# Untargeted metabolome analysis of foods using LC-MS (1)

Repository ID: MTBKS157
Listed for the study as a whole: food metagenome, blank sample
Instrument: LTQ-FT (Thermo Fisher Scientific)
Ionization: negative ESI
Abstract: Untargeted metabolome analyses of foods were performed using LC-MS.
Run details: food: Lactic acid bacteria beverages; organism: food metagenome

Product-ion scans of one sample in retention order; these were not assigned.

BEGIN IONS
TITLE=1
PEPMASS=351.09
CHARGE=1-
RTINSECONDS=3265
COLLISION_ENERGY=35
271.13 100
272.24 9
305.12 9
333.24 9
END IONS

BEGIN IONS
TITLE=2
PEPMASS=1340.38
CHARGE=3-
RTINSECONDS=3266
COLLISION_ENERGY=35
1183.66 4
1184.51 5
1305.32 9
1311.35 100
1319.83 35
1325.98 17
1356.78 4
1365.32 6
1366.24 4
1387.25 5
END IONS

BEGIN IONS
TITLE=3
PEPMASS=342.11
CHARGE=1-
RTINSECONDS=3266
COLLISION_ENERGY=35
112.89 27
118.99 16
143.01 21
162.11 74
173.15 17
178.92 100
179.88 40
229.20 13
252.30 23
256.65 21
271.16 15
280.44 31
298.29 16
304.18 17
305.30 22
323.22 39
324.24 52
325.14 21
END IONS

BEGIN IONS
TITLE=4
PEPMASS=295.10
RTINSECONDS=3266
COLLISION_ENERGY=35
100.89 22
112.86 16
126.98 31
143.11 11
144.88 11
149.00 12
160.96 45
193.20 13
196.02 11
215.04 23
217.33 13
235.14 16
239.26 12
249.14 44
250.97 19
267.09 27
277.10 100
279.46 14
END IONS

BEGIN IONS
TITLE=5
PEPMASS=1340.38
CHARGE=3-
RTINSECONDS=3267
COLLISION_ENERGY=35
1135.51 6
1183.94 6
1184.99 9
1261.80 5
1299.26 7
1305.55 14
1310.80 12
1311.60 100
1320.00 29
1325.90 21
1365.44 6
1372.15 9
1379.75 4
1387.55 10
1388.21 12
1835.05 4
1990.12 51
END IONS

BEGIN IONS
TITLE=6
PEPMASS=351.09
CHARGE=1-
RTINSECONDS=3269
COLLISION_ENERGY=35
271.18 100
272.27 6
305.09 5
333.39 5
END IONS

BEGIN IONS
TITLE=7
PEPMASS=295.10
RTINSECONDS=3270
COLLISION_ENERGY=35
100.69 28
113.02 15
125.00 11
132.83 15
139.07 11
143.18 13
160.90 29
162.96 10
167.22 16
169.01 15
170.80 11
205.20 18
214.94 23
217.10 17
235.31 40
249.04 36
251.20 21
276.96 100
END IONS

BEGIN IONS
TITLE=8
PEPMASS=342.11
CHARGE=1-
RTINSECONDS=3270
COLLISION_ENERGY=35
112.98 15
143.62 27
178.85 78
179.94 64
222.14 20
243.35 12
253.91 16
255.09 12
261.34 14
281.21 22
284.05 19
295.80 26
297.16 23
298.03 76
301.91 29
305.34 30
323.23 85
324.17 100
END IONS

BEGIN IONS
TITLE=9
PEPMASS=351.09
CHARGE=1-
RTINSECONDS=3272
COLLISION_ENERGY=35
271.16 100
272.21 6
305.03 6
333.17 3
END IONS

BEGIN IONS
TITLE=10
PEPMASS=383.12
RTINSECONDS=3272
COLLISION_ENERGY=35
262.98 5
293.25 19
323.13 39
337.09 19
339.20 7
341.18 100
345.19 9
347.23 9
365.33 25
END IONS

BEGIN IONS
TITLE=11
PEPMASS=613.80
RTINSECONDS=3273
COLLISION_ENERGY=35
281.31 4
318.55 9
349.41 5
368.87 9
376.96 6
414.48 12
433.31 7
507.50 7
517.47 5
524.22 12
541.01 4
542.59 5
555.70 11
566.98 20
575.37 4
577.36 13
578.19 11
595.86 100
END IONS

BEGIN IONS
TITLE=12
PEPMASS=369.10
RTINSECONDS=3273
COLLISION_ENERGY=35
323.16 100
325.18 7
333.15 7
341.32 4
351.08 23
360.13 4
END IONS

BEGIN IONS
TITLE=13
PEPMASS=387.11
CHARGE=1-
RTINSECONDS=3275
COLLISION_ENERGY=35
341.13 100
351.20 6
368.57 5
369.26 7
END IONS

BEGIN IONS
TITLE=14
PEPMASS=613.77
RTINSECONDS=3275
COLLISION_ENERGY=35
271.30 74
400.89 30
409.18 21
425.96 35
504.39 29
508.70 31
515.20 25
519.94 60
548.95 75
556.32 23
558.88 32
569.45 30
578.38 59
583.24 21
586.53 22
595.24 100
595.96 25
600.23 34
END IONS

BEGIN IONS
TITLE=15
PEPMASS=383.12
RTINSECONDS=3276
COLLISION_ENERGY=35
202.73 6
262.96 13
293.13 29
295.05 5
323.27 63
337.00 22
339.29 16
341.21 100
345.10 16
347.04 13
353.09 8
365.32 19
END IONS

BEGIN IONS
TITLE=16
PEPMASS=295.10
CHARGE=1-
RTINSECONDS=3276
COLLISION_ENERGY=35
100.89 24
112.88 11
114.93 15
126.90 24
139.09 25
142.83 39
160.94 75
179.01 24
183.03 17
216.88 13
233.27 17
235.07 11
248.95 26
251.16 39
258.90 32
260.10 16
277.16 100
279.32 23
END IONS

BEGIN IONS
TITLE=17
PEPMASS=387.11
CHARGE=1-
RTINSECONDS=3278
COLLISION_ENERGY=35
307.22 5
341.14 100
345.05 3
351.10 4
369.31 4
END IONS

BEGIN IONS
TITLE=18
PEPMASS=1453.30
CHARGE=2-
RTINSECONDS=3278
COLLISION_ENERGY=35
1427.41 3
1435.95 100
END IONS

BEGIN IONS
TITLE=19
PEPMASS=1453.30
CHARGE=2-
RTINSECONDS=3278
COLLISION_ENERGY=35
1423.81 4
1427.62 4
1436.37 100
END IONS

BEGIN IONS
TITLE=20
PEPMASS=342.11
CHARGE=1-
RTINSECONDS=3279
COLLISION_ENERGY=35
131.96 19
143.93 50
149.70 18
161.93 20
162.89 20
179.00 44
179.98 30
230.02 21
240.85 18
246.50 19
269.96 22
280.15 37
295.99 24
298.15 40
306.25 29
315.19 22
323.34 100
324.17 54
END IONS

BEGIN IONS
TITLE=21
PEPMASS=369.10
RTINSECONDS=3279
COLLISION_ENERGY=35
195.25 4
226.96 4
228.81 3
279.07 6
297.20 3
323.14 100
325.13 7
335.27 7
341.37 7
350.04 8
351.30 33
END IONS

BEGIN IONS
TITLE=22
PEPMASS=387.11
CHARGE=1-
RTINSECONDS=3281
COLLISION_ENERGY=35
325.32 4
341.14 100
369.27 8
END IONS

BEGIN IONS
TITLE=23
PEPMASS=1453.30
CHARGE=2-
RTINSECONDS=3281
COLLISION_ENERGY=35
1396.01 3
1435.96 100
END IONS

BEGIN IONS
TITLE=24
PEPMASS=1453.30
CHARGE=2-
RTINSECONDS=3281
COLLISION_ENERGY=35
1330.76 3
1415.02 3
1435.77 16
1436.39 100
END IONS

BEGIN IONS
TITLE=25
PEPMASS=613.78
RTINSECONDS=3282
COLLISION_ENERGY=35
311.16 14
362.15 29
365.29 50
443.37 14
480.08 25
511.27 35
517.48 49
519.35 46
523.03 11
555.24 50
561.40 19
567.88 36
569.37 13
574.92 12
577.38 100
591.77 21
595.23 15
596.19 56
END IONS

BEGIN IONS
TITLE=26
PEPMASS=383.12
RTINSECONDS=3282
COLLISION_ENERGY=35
193.89 5
263.03 6
277.25 4
293.13 32
303.26 3
323.17 39
327.49 3
337.10 14
339.17 11
341.23 100
345.19 17
346.00 4
347.23 4
352.99 6
365.08 28
END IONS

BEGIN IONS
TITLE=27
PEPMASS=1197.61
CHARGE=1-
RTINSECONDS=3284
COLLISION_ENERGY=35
374.37 3
733.45 12
804.39 5
821.48 23
822.58 8
861.43 7
903.76 4
915.64 3
988.17 6
988.78 5
1014.52 3
1032.48 24
1135.79 6
1179.60 100
END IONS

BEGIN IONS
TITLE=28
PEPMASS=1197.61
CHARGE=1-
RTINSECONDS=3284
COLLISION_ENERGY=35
374.32 4
392.13 5
489.32 5
707.49 3
716.37 4
733.36 11
804.40 4
821.57 23
822.47 19
950.61 3
951.56 4
988.65 10
1032.53 22
1033.48 9
1179.56 100
1180.65 75
END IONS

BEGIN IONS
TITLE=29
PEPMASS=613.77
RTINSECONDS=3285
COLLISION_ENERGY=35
271.12 37
324.99 45
331.41 28
369.54 22
389.24 36
446.36 46
457.24 26
470.15 89
523.20 49
524.96 100
529.20 23
539.48 41
545.05 27
567.23 68
568.08 33
593.66 38
595.20 70
596.19 34
END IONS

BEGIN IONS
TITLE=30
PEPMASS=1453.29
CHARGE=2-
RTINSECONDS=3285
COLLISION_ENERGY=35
1436.13 100
1436.82 26
1999.93 5
END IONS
